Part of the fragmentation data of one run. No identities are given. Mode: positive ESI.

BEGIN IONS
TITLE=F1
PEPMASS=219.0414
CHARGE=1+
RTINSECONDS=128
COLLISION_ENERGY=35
219.0415 999
203.1428 18
173.0357 17
172.9523 16
121.1012 12
201.0306 11
95.0488 10
176.9767 9
67.0540 8
173.0963 7
END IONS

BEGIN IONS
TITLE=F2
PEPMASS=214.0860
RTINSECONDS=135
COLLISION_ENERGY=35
132.0370 999
131.0307 731
169.9328 711
160.0320 640
133.0433 475
151.0541 435
185.9280 399
142.0215 392
141.0151 373
70.0032 260
END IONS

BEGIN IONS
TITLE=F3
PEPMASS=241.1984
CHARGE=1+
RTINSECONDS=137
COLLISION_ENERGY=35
93.0365 999
75.0260 673
241.1987 403
115.0573 76
225.0432 73
213.1672 64
134.9997 57
81.0697 26
169.9331 25
95.0853 24
END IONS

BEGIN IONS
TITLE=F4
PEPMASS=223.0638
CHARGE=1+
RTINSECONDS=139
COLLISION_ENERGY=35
209.0117 999
211.0088 790
91.0573 163
207.0324 136
73.0467 129
93.0365 122
75.0259 72
95.0855 72
191.0016 67
196.9325 53
END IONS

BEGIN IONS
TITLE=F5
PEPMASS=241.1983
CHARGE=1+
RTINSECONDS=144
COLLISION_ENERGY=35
93.0365 999
75.0260 714
241.1988 408
115.0573 83
225.0434 72
213.1672 65
55.0541 33
169.9331 32
134.9996 27
95.0854 25
END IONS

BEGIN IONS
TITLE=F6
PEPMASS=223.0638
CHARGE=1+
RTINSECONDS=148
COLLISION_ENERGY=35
209.0120 999
211.0090 766
73.0467 110
207.0325 107
91.0574 85
93.0366 84
75.0261 68
191.0011 65
151.0245 42
95.0854 42
END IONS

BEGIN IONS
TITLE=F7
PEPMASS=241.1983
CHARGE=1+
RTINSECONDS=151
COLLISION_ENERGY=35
93.0365 999
75.0259 728
241.1986 413
115.0572 107
225.0432 80
213.1672 70
134.9995 28
77.0416 24
119.0524 23
62.9896 20
END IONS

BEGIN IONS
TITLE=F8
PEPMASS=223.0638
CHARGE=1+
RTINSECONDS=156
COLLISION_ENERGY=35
209.0121 999
211.0091 679
207.0326 109
91.0574 109
73.0468 104
191.0013 73
75.0262 52
93.0367 51
192.9982 45
169.0351 44
END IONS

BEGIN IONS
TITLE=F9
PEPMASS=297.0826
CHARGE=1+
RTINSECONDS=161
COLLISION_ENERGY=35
283.0309 999
266.9996 789
281.0515 416
73.0467 279
91.0573 266
225.0433 255
265.0202 115
227.0227 69
229.0020 59
223.0275 30
END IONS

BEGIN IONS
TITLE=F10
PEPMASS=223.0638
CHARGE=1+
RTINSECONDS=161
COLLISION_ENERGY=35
209.0117 999
211.0087 838
179.0166 454
73.0467 180
197.0273 175
91.0573 145
178.0104 142
207.0321 129
56.9647 101
113.9940 95
END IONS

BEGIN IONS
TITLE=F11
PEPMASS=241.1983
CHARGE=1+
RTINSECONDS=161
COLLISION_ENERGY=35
93.0365 999
75.0260 783
241.1987 415
222.9839 94
115.0573 72
204.9733 66
213.1671 65
225.0434 64
131.9820 42
118.9427 37
END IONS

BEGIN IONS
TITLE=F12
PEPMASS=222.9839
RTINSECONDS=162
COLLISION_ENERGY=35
209.0118 999
73.0468 118
207.0324 93
191.0012 81
91.0574 69
131.9823 47
210.9911 45
151.0244 35
196.9755 33
222.9844 29
END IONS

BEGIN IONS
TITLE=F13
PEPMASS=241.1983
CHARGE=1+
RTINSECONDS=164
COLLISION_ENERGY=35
93.0365 999
75.0259 779
241.1986 374
222.9841 95
225.0432 79
115.0573 76
204.9734 70
131.9822 58
213.1672 55
176.9786 35
END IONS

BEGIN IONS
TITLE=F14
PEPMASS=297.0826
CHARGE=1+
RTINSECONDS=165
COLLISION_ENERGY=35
281.0515 999
266.9995 900
283.0308 880
73.0469 325
225.0434 264
91.0575 239
265.0203 228
209.0119 51
227.0226 45
229.0021 43
END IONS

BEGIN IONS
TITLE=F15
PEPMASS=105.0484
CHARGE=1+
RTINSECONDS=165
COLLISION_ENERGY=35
76.0472 999
58.0366 310
57.0304 285
77.0534 241
105.0485 96
94.0577 65
86.9927 55
105.0448 39
95.0491 35
END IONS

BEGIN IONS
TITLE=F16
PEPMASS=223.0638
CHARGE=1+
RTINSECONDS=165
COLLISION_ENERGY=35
209.0118 999
211.0089 720
179.0168 423
197.0272 267
178.0104 166
73.0468 144
91.0573 135
56.9647 132
132.0048 109
207.0324 87
END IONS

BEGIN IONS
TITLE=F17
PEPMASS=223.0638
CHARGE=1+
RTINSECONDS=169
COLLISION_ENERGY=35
209.0117 999
211.0088 651
179.0167 172
73.0467 148
91.0573 105
207.0321 102
197.0272 85
93.0366 82
75.0260 57
132.0048 56
END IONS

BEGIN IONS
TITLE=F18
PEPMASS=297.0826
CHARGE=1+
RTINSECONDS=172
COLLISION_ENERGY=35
281.0518 999
283.0312 892
266.9998 760
73.0468 285
225.0435 262
265.0205 234
91.0574 221
227.0229 46
229.0022 45
209.0121 41
END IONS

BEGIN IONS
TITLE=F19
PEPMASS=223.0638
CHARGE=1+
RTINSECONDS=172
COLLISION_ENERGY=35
209.0119 999
211.0089 805
73.0468 152
207.0323 112
91.0575 92
191.0012 73
192.9981 71
93.0367 68
75.0261 61
151.0245 39
END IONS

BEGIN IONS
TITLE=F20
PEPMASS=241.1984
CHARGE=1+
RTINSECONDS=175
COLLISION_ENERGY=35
93.0365 999
75.0260 702
241.1987 433
115.0573 84
225.0433 81
213.1670 66
119.0523 26
END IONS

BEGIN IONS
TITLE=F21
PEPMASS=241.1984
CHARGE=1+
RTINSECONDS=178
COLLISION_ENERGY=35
93.0365 999
75.0260 756
241.1986 340
225.0433 76
115.0573 68
213.1672 65
69.0698 26
59.0311 25
77.0416 24
55.0542 23
END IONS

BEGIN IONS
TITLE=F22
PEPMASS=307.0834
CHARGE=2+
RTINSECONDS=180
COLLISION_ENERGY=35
130.0499 999
84.0443 852
231.0439 397
177.0331 301
355.0750 264
235.0210 166
179.0487 140
162.0220 132
243.0439 122
257.0772 102
END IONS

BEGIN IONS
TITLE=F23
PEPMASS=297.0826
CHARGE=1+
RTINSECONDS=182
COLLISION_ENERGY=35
283.0308 999
266.9995 928
281.0514 437
73.0468 339
91.0574 319
225.0434 315
265.0202 114
227.0227 68
229.0018 58
223.0276 39
END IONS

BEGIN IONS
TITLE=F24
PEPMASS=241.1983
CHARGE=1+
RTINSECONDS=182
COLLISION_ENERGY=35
93.0365 999
75.0259 744
241.1986 422
115.0572 82
213.1671 60
225.0429 59
169.9329 38
END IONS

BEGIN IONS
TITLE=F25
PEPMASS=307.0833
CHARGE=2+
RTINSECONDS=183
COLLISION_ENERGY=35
130.0500 999
84.0444 924
231.0438 424
355.0744 312
177.0331 303
235.0209 200
179.0488 144
257.0770 135
243.0438 133
162.0220 128
END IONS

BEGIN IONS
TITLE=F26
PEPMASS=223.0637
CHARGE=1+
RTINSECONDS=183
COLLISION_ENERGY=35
209.0117 999
211.0086 702
73.0466 122
207.0320 101
91.0572 97
191.0009 75
93.0364 61
212.9879 50
75.0258 45
192.9974 42
END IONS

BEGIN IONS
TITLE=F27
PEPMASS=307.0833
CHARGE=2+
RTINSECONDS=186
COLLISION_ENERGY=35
130.0499 999
84.0443 962
231.0439 457
177.0331 325
355.0752 312
235.0210 219
179.0489 172
131.0452 135
243.0440 135
162.0220 122
END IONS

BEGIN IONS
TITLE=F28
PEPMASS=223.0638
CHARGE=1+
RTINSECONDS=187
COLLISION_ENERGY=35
209.0118 999
211.0088 673
73.0466 187
207.0323 126
93.0364 126
91.0572 117
95.0854 55
169.0348 53
216.9827 53
75.0260 51
END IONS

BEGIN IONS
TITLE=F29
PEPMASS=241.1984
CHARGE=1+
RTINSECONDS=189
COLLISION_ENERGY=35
93.0365 999
75.0260 727
241.1987 331
115.0573 87
225.0432 79
213.1672 65
119.0522 21
209.0117 21
END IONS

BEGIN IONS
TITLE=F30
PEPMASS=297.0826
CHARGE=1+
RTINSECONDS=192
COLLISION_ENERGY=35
283.0309 999
266.9995 817
281.0514 490
73.0467 292
225.0433 265
91.0573 261
265.0201 130
227.0226 64
229.0019 45
223.0276 33
END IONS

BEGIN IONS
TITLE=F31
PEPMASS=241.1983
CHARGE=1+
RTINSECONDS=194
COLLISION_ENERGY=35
93.0365 999
75.0260 727
241.1987 471
115.0573 102
225.0432 90
213.1670 71
95.0855 27
59.0310 26
81.0697 23
69.0698 22
END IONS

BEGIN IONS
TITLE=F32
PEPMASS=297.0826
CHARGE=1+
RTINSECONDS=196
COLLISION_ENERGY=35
283.0311 999
266.9997 811
281.0517 405
73.0468 282
91.0574 251
225.0435 245
265.0202 110
227.0228 70
229.0021 59
223.0279 35
END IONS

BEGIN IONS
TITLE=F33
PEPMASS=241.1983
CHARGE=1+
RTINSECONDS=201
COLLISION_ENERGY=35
93.0365 999
75.0260 831
241.1987 419
115.0573 115
225.0432 77
213.1671 74
227.0226 35
119.0523 33
223.0640 30
169.9328 25
END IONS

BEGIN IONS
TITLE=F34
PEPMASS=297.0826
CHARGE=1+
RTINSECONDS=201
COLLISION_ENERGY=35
283.0308 999
266.9994 763
91.0572 261
225.0432 257
73.0467 234
281.0512 227
227.0225 68
265.0199 56
229.0017 50
285.0099 37
END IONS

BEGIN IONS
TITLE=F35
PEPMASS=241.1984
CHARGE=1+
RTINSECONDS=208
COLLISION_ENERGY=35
93.0365 999
75.0260 738
241.1986 336
225.0432 69
115.0572 67
213.1669 54
169.9331 32
77.0416 29
69.0697 24
95.0855 23
END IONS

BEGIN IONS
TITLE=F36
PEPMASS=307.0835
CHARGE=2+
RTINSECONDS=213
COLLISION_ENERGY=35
130.0500 999
84.0444 922
231.0441 441
177.0332 359
355.0753 297
179.0488 190
235.0213 183
243.0439 160
131.0453 122
76.0393 120
END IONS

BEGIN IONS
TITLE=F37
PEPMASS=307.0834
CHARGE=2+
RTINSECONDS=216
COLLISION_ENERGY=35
130.0499 999
84.0443 938
231.0439 419
355.0750 329
177.0331 302
235.0210 184
179.0488 176
131.0451 139
162.0220 134
243.0439 132
END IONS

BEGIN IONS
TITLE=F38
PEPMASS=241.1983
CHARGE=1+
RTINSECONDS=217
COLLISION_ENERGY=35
93.0365 999
75.0260 763
241.1986 372
115.0572 92
225.0432 74
213.1671 65
223.0640 26
59.0311 25
95.0855 23
169.9330 23
END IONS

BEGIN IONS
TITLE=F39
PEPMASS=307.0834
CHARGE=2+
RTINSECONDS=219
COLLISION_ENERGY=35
130.0500 999
84.0444 953
231.0440 437
177.0332 308
355.0748 292
235.0210 214
179.0489 195
162.0221 123
243.0439 119
131.0452 114
END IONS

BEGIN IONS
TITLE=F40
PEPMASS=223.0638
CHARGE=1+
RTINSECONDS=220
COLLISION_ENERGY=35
209.0118 999
211.0089 783
73.0467 137
207.0323 121
91.0573 117
191.0013 75
93.0365 71
151.0244 61
192.9981 60
75.0260 52
END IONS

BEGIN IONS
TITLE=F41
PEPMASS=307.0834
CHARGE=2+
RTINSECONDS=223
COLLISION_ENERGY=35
130.0500 999
84.0444 868
231.0441 434
355.0753 268
177.0332 266
235.0213 194
243.0440 157
131.0452 139
179.0488 136
162.0221 116
END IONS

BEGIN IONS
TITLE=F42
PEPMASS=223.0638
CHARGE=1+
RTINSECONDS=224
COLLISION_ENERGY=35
209.0119 999
211.0089 734
207.0324 102
91.0574 101
73.0468 100
93.0366 77
75.0261 51
192.9982 48
95.0854 42
212.9885 39
END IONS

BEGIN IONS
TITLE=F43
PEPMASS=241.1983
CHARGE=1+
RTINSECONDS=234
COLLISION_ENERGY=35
93.0365 999
75.0260 772
241.1986 447
115.0573 95
213.1671 85
225.0434 65
169.9329 40
129.0729 26
95.0856 24
227.0221 23
END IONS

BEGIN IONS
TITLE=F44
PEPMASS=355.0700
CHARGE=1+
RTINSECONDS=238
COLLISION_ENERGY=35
286.0103 999
91.0572 837
73.0467 719
285.0100 384
269.9789 291
92.0568 162
268.9786 152
74.0462 131
92.0605 108
74.0500 81
END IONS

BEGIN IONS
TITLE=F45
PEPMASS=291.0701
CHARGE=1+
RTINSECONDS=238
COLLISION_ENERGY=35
159.0279 999
291.0705 106
END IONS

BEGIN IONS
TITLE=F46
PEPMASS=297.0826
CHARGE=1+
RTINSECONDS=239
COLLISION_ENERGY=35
283.0309 999
266.9995 771
281.0513 381
91.0573 313
73.0467 274
225.0433 267
265.0202 106
227.0226 62
229.0018 56
285.0101 41
END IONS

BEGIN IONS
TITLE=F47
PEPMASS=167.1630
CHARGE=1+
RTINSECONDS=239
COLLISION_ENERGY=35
122.1610 999
116.9662 236
121.1577 187
127.1400 141
151.1402 98
110.1133 97
150.1562 96
126.1366 87
65.0868 85
139.9824 84
END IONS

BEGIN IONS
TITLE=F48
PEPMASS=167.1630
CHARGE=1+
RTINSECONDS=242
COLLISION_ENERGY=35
167.1632 999
121.1576 462
84.9596 219
126.1365 87
121.0842 72
109.1099 61
149.0451 57
151.0243 56
61.0918 44
149.1527 43
END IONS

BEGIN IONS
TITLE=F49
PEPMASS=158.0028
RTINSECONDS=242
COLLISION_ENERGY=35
97.0075 999
106.9919 859
125.0025 651
78.9970 545
60.9863 87
112.0756 73
70.0650 30
158.0027 28
111.9684 24
123.0441 24
END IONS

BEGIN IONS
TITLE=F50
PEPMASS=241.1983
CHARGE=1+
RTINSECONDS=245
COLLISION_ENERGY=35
93.0365 999
75.0259 722
241.1987 415
115.0572 83
213.1670 62
59.0310 31
81.0698 23
END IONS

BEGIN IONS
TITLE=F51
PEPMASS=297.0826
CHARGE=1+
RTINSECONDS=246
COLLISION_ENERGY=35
281.0518 999
283.0312 785
266.9998 778
73.0468 329
91.0574 219
225.0435 215
265.0206 208
227.0223 63
229.0022 50
248.9882 33
END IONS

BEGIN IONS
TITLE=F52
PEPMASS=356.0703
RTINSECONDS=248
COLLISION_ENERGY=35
356.0709 999
286.0102 630
73.0467 471
91.0572 440
285.0099 256
269.9788 159
74.0462 96
92.0569 88
268.9783 63
92.0604 53
END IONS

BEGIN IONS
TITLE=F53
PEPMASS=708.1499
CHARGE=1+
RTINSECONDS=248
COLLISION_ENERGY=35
136.0628 999
348.0737 736
361.0914 36
348.0486 30
97.0289 23
315.0837 20
END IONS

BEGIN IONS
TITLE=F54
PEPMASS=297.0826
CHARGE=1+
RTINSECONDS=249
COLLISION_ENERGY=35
281.0515 999
283.0309 944
266.9995 858
73.0467 368
225.0430 321
91.0573 298
265.0201 209
223.0267 66
209.0126 61
248.9877 48
END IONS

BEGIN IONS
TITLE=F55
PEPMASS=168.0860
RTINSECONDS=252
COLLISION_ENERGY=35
122.0876 999
105.0611 215
121.0844 150
104.0577 43
95.0766 25
133.0560 22
END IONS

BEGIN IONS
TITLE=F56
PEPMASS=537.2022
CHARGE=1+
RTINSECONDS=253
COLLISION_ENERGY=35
371.1191 999
223.0474 462
179.0576 221
205.0367 122
241.0581 88
299.0622 36
300.0632 34
389.1294 34
353.1085 32
504.1092 20
END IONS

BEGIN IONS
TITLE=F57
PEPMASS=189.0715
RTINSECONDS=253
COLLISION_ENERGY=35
189.0719 999
72.0444 477
93.0367 280
75.0263 248
63.9056 188
END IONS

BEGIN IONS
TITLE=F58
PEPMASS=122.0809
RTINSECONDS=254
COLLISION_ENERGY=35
105.0610 999
93.0609 165
96.0525 151
79.0542 101
97.0558 101
95.0766 98
78.0419 95
104.0576 78
92.0576 58
79.0453 54
END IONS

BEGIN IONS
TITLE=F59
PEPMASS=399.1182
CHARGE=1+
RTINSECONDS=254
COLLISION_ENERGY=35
211.0537 999
399.1195 250
251.0468 37
167.0896 26
121.0841 25
164.9298 20
END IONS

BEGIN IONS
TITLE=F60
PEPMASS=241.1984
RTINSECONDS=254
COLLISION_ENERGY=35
93.0366 999
75.0261 780
241.1989 408
115.0574 80
213.1675 57
119.0524 29
62.9897 24
77.0419 24
95.0855 23
59.0312 23
END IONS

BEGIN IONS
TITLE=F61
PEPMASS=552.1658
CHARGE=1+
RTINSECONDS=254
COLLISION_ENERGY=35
176.0115 999
342.0946 398
296.0894 159
387.0919 134
194.0226 104
222.0170 103
369.0819 49
484.3523 44
223.0251 41
386.0937 40
END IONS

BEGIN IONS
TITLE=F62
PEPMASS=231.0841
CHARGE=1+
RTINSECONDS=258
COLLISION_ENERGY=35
231.0845 999
149.0453 42
108.8511 33
102.9855 32
84.0394 32
END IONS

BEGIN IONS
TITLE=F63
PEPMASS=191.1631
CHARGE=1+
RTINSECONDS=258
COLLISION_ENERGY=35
191.1633 999
84.0665 570
83.0602 186
116.9661 57
167.9771 53
139.9821 44
105.9630 32
65.0867 29
80.9448 19
169.0351 13
END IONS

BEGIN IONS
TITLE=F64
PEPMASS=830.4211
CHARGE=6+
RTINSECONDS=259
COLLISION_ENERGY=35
830.4332 999
226.1196 154
240.1352 122
935.9814 117
827.9290 113
777.9007 111
936.4839 108
1005.4571 92
828.0948 91
827.7625 90
END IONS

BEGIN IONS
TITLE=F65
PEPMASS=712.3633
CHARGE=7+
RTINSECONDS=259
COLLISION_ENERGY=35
712.3656 999
813.2515 210
813.4174 160
830.9112 136
813.5853 135
664.7482 114
831.4102 113
813.0848 111
709.6511 106
664.5474 102
END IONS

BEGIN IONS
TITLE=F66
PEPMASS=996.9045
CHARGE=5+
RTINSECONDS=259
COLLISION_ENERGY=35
996.9079 999
226.1192 35
975.7009 21
178.2835 21
1107.2419 20
240.1347 19
993.5050 19
244.1297 18
993.3050 17
993.7064 17
END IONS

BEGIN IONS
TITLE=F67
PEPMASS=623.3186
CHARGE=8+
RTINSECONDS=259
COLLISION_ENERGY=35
697.5010 999
697.2150 894
697.0720 837
697.3582 753
621.3187 526
620.9432 462
621.0683 429
697.6443 279
621.1933 276
696.9288 274
END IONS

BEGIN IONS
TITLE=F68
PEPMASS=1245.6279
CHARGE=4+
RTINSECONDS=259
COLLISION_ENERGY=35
1245.6393 999
226.1195 30
1241.6392 21
1241.3889 19
1229.8900 19
1241.1361 19
1660.8221 19
1536.1237 17
244.1302 17
1229.6426 17
END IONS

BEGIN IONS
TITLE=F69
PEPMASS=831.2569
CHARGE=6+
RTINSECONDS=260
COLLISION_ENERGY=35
831.2578 999
178.2864 84
226.1188 79
240.1345 60
828.0914 60
936.4796 59
244.1294 47
778.1490 47
813.5836 45
778.3943 43
END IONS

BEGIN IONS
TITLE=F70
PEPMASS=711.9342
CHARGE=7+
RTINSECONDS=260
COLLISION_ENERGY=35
813.4160 999
813.2494 960
813.5832 717
709.7916 608
831.4072 517
830.9093 484
813.7504 442
664.9473 426
664.7470 372
709.6487 364
END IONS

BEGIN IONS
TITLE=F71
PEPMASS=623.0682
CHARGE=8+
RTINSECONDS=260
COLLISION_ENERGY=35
697.2146 999
697.5010 480
621.0678 377
697.0712 375
697.3582 308
621.3185 242
696.9275 186
621.1930 173
620.9428 170
697.6437 160
END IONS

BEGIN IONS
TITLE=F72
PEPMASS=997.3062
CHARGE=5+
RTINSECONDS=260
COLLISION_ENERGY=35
997.3093 999
226.1193 71
993.5037 48
240.1352 39
244.1299 38
993.3079 33
975.9039 33
993.7053 32
994.5164 25
1661.8105 24
END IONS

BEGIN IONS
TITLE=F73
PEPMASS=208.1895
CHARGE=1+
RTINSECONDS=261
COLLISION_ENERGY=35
71.0604 999
84.9597 202
208.1902 48
184.9697 46
121.0844 45
174.9853 41
110.1415 29
143.9973 27
102.9703 25
125.9864 23
END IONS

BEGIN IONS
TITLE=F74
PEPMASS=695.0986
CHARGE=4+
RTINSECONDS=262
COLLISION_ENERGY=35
695.0992 999
178.2879 126
199.1804 119
658.5870 67
658.8368 53
621.3467 46
505.1783 43
851.4070 39
887.4279 37
173.1286 36
END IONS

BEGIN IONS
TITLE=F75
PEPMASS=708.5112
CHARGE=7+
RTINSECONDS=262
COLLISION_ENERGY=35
708.5126 999
888.4654 85
788.4272 75
887.9642 60
788.2268 49
788.6284 48
902.3583 47
569.2575 42
888.9672 41
810.8430 40
END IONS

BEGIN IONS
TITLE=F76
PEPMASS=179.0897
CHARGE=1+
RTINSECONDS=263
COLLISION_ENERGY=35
133.0840 999
131.0684 299
106.0731 113
179.0898 96
118.0606 92
121.0841 85
116.0575 62
92.0575 49
79.0542 42
104.0574 37
END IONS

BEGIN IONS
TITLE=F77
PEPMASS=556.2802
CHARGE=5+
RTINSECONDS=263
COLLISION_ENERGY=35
556.2820 999
662.7762 979
670.8829 850
621.3477 632
671.3843 549
663.2775 506
621.8500 458
199.1808 276
630.3171 229
552.8780 219
END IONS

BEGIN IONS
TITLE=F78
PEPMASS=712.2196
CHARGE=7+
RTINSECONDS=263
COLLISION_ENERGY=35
712.2209 999
813.0818 175
813.2488 140
830.9080 139
813.4155 138
831.4077 115
709.7917 113
813.5834 111
709.9350 111
664.5454 110
END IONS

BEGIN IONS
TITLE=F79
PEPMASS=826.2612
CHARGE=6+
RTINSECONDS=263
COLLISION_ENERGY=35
826.2634 999
178.2853 83
887.9650 71
888.4651 51
902.3590 37
226.1192 34
985.0323 34
985.5313 33
985.2819 33
823.7610 31
END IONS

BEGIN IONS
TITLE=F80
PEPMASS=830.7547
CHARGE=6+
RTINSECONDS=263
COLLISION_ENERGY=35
830.7571 999
226.1188 60
827.9232 48
828.2548 40
936.4760 38
935.9774 33
240.1340 32
777.8981 30
749.6356 30
828.5916 28
END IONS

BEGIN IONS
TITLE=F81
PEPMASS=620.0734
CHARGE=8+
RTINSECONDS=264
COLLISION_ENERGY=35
692.2197 999
692.3635 802
620.0743 757
692.0762 516
692.5063 498
692.6503 445
691.9326 215
676.0392 211
676.2150 180
692.7932 157
END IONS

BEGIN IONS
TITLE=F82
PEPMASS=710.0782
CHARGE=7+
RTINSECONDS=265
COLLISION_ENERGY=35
710.0800 999
810.5857 189
810.9196 155
810.7529 153
810.4188 139
830.9083 133
831.4098 118
707.5124 104
707.3701 103
707.6562 96
END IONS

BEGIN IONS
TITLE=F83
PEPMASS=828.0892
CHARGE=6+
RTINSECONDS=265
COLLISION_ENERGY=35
828.0975 999
226.1195 40
831.4062 39
830.9042 36
825.2606 28
773.8998 27
936.4780 25
240.1352 23
213.0877 22
825.4271 22
END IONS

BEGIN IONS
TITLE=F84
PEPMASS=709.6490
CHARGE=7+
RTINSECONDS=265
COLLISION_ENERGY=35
810.7515 999
810.5843 878
810.9183 699
810.4175 622
831.4089 608
707.5092 564
830.9070 561
707.6519 536
655.9495 510
709.6551 492
END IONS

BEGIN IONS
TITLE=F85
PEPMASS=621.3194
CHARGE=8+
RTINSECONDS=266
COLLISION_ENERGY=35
695.2180 999
694.9327 884
694.7899 858
695.0753 848
619.3206 524
618.9462 417
619.0714 398
619.1961 304
694.6472 277
621.3220 262
END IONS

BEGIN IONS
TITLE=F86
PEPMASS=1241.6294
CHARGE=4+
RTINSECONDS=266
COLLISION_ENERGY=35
1241.6340 999
1531.1178 32
226.1193 31
1531.4515 25
1530.7850 22
244.1299 19
213.0875 18
1531.7881 17
1237.3813 17
1660.8031 16
END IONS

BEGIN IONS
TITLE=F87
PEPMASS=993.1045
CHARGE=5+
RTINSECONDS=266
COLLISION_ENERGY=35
226.1195 999
213.0876 583
244.1302 537
1148.6025 512
240.1353 470
990.3135 438
989.9172 410
990.5189 380
990.1168 373
1148.3506 367
END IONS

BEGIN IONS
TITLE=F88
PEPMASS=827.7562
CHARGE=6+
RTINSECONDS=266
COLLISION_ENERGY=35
827.7611 999
226.1189 751
831.4062 733
830.9053 660
774.1492 522
773.8985 500
774.3997 490
240.1345 485
178.2833 431
936.4774 427
END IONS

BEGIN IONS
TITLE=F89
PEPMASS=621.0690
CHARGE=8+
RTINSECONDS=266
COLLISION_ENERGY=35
694.7877 999
695.2172 834
695.0740 769
694.9315 696
618.9442 560
619.1951 515
619.3196 478
694.6445 397
695.3598 392
619.0693 295
END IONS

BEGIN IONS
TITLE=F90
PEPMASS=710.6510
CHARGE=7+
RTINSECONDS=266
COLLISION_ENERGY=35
810.7529 999
810.9201 845
710.6533 823
707.6531 560
811.0869 547
655.9511 521
656.1514 410
661.5499 407
707.7941 404
831.4124 395
END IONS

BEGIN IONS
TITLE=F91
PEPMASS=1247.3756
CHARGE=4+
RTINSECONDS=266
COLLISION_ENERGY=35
1247.3806 999
1538.7831 43
1538.4490 37
226.1193 34
1538.1128 23
1242.8799 22
1539.1147 21
1243.1257 20
213.0876 19
1682.7899 19
END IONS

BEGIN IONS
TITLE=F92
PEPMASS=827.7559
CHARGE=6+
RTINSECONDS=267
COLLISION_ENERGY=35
178.2886 999
226.1188 800
825.2559 647
831.4084 580
178.2789 577
810.7520 543
825.4218 476
213.0873 472
936.4771 437
829.2579 406
END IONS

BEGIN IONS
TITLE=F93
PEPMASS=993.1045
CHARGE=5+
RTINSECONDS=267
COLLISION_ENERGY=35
993.1141 999
178.2818 125
226.1196 103
990.5156 79
244.1302 72
213.0877 58
240.1354 56
990.1093 50
1148.5981 43
1660.8223 43
END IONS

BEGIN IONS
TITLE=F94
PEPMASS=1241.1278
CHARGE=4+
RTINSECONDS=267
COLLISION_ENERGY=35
1241.1356 999
1530.7881 90
226.1193 86
1531.1218 81
1660.8093 54
1237.1340 47
244.1298 45
213.0874 43
1531.4598 40
1237.3831 38
END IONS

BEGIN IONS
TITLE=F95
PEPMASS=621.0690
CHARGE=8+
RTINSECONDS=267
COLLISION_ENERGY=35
694.9310 999
695.0739 841
619.0699 515
619.1947 376
695.2172 335
695.3607 290
694.7875 250
695.5037 240
618.9437 205
655.7502 190
END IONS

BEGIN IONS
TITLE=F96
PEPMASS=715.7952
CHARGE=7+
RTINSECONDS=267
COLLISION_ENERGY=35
715.7990 999
817.4225 123
830.9075 120
817.5892 112
817.2534 97
831.4089 97
713.3677 93
713.2244 89
663.9547 78
713.5110 64
END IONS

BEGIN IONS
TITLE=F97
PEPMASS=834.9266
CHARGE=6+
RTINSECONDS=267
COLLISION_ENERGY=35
834.9290 999
226.1190 39
831.7582 34
830.9091 33
832.4227 32
831.4091 31
832.0926 31
178.2802 27
240.1346 26
213.0870 23
END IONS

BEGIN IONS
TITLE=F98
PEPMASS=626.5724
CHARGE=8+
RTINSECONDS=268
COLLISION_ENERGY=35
700.7913 999
700.9345 800
700.6486 646
701.0772 646
701.2205 621
624.1971 555
624.3226 514
624.5726 368
626.5734 350
624.4476 310
END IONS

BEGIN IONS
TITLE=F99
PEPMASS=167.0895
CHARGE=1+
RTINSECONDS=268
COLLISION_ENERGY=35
121.0841 999
84.9596 204
104.0575 192
102.9702 36
94.0731 27
167.0897 26
56.9647 25
132.0524 23
END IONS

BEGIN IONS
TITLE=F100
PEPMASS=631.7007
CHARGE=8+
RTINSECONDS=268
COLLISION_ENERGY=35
706.6524 999
707.0823 554
706.7955 517
629.7031 398
706.5093 398
706.9384 374
713.3646 342
814.5832 314
713.5084 298
709.3641 261
END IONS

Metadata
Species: Homo sapiens
MS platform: Thermo Orbitrap Fusion Lumos Tribrid
This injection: clinical group: leukemia; material: pre-infusion CD19 CAR-T cells; method: reversed-phase positive mode; sample source: CAR-T cells; outcome: Short term responders
Project: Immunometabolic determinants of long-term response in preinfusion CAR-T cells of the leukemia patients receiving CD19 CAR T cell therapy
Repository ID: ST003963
